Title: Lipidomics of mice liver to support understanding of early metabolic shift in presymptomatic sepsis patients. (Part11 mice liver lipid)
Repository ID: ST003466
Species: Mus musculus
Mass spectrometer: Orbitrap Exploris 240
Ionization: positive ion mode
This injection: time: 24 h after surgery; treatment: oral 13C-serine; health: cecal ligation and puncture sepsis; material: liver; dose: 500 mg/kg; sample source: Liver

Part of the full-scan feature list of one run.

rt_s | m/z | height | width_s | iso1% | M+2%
831 | 1263.113 | 1.9e5 | 3 | - | -
831 | 711.517 | 1.9e5 | 7 | - | -
831 | 1204.238 | 1.9e5 | 5 | 92 | 83
831 | 848.635 | 1.7e5 | 5 | - | -
831 | 849.636 | 1.5e5 | 5 | 83 | -
831 | 1219.252 | 1.2e5 | 5 | - | -
831 | 900.652 | 1.2e5 | 3 | - | -
831 | 1006.720 | 1.1e5 | 14 | - | -
831 | 680.619 | 1.3e6 | 3 | 44 | 12
831 | 694.634 | 4.2e5 | 3 | 38 | -
831 | 950.802 | 3.3e5 | 7 | 67 | -
831 | 1265.062 | 2.6e5 | 3 | - | -
831 | 692.619 | 2.3e5 | 4 | 41 | -
831 | 341.305 | 2.1e5 | 3 | - | -
831 | 629.555 | 2.0e5 | 6 | - | -
831 | 978.834 | 1.9e5 | 7 | 64 | -
831 | 337.274 | 1.7e5 | 3 | - | -
831 | 245.100 | 1.7e5 | 16 | - | -
831 | 1278.220 | 1.7e5 | 4 | 84 | -
831 | 604.537 | 1.6e5 | 3 | - | -
831 | 705.497 | 1.6e5 | 3 | - | -
831 | 943.703 | 1.4e5 | 5 | - | -
831 | 1305.972 | 1.3e5 | 3 | - | -
831 | 864.525 | 1.3e5 | 10 | - | -
832 | 669.544 | 1.2e6 | 4 | 52 | 14
832 | 806.648 | 1.2e6 | 4 | 69 | 35
832 | 784.666 | 1.1e6 | 4 | 67 | 35
832 | 789.684 | 7.3e5 | 5 | 68 | 38
832 | 685.517 | 6.6e5 | 4 | 43 | -
832 | 706.635 | 2.3e5 | 3 | - | -
832 | 922.770 | 2.3e5 | 10 | 57 | -
832 | 955.759 | 2.0e5 | 5 | 74 | -
832 | 728.496 | 1.6e5 | 25 | - | -
832 | 928.730 | 1.3e5 | 5 | - | -
832 | 1446.383 | 1.2e5 | 3 | - | -
833 | 1083.254 | 2.4e5 | 4 | 102 | 60
833 | 1082.255 | 2.2e5 | 3 | - | -
833 | 797.584 | 1.3e5 | 9 | - | -
833 | 705.688 | 6.7e5 | 3 | 53 | 27
834 | 684.569 | 1.3e6 | 4 | 57 | 29
834 | 698.255 | 7.7e5 | 5 | 72 | 57
834 | 691.672 | 2.8e5 | 3 | 68 | -
834 | 1314.200 | 1.9e5 | 3 | - | -
834 | 723.531 | 7.7e5 | 67 | - | -
834 | 602.587 | 6.0e5 | 4 | - | -
834 | 840.124 | 1.5e5 | 10 | - | -
835 | 622.604 | 3.6e5 | 3 | - | -
835 | 1186.311 | 2.2e5 | 3 | - | -
835 | 827.700 | 2.1e5 | 5 | 71 | -
835 | 1382.292 | 1.6e5 | 10 | - | -
835 | 936.567 | 1.6e5 | 14 | - | -
835 | 756.634 | 1.5e5 | 10 | - | -
835 | 809.593 | 1.3e5 | 5 | - | -
835 | 768.558 | 1.2e5 | 9 | - | -
835 | 223.064 | 1.2e5 | 25 | - | -
835 | 1034.678 | 1.1e5 | 14 | - | -
836 | 1075.288 | 7.5e5 | 4 | 93 | 58
836 | 1261.371 | 6.4e5 | 4 | - | -
836 | 1074.288 | 6.4e5 | 4 | - | -
836 | 203.086 | 5.7e5 | 5 | - | -
836 | 686.440 | 5.6e5 | 58 | - | -
836 | 1130.349 | 4.8e5 | 4 | 85 | 76
836 | 1247.357 | 3.5e5 | 3 | - | -
836 | 1117.243 | 2.5e5 | 3 | 98 | 105
836 | 359.029 | 2.2e5 | 5 | - | -
836 | 521.328 | 2.0e5 | 9 | - | -
836 | 1116.243 | 1.9e5 | 3 | - | -
836 | 299.062 | 1.8e5 | 5 | - | -
836 | 687.508 | 1.6e5 | 5 | - | -
836 | 753.060 | 1.5e5 | 7 | 75 | -
836 | 663.489 | 1.5e5 | 3 | - | -
836 | 892.542 | 1.5e5 | 83 | - | -
836 | 721.507 | 1.4e5 | 23 | - | -
836 | 628.380 | 1.4e5 | 10 | - | -
836 | 408.851 | 1.4e5 | 9 | - | -
836 | 227.449 | 1.3e5 | 9 | - | -
836 | 1134.348 | 1.2e5 | 4 | - | -
836 | 543.340 | 1.2e5 | 21 | - | -
836 | 332.331 | 1.2e5 | 32 | - | -
836 | 1241.274 | 5.1e5 | 3 | 116 | -
836 | 823.666 | 4.4e5 | 5 | 66 | 56
836 | 1135.254 | 4.1e5 | 5 | 92 | 58
836 | 1190.315 | 3.9e5 | 4 | 100 | 105
836 | 1134.255 | 3.2e5 | 3 | - | -
836 | 715.674 | 2.5e5 | 4 | 50 | -
836 | 745.548 | 2.3e5 | 12 | - | -
836 | 609.380 | 2.2e5 | 6 | - | -
836 | 811.103 | 2.1e5 | 8 | - | -
836 | 774.565 | 1.7e5 | 7 | - | -
836 | 520.333 | 1.6e5 | 6 | - | -
836 | 720.537 | 1.6e5 | 12 | - | -
836 | 520.486 | 1.5e5 | 21 | - | -
836 | 778.913 | 1.5e5 | 7 | - | -
836 | 224.956 | 1.4e5 | 133 | - | -
836 | 408.368 | 1.4e5 | 12 | - | -
836 | 611.628 | 1.4e5 | 23 | - | -
836 | 222.113 | 1.3e5 | 16 | - | -
836 | 216.923 | 1.3e5 | 36 | - | -
836 | 818.595 | 1.3e5 | 12 | - | -
836 | 643.484 | 1.3e5 | 11 | - | -
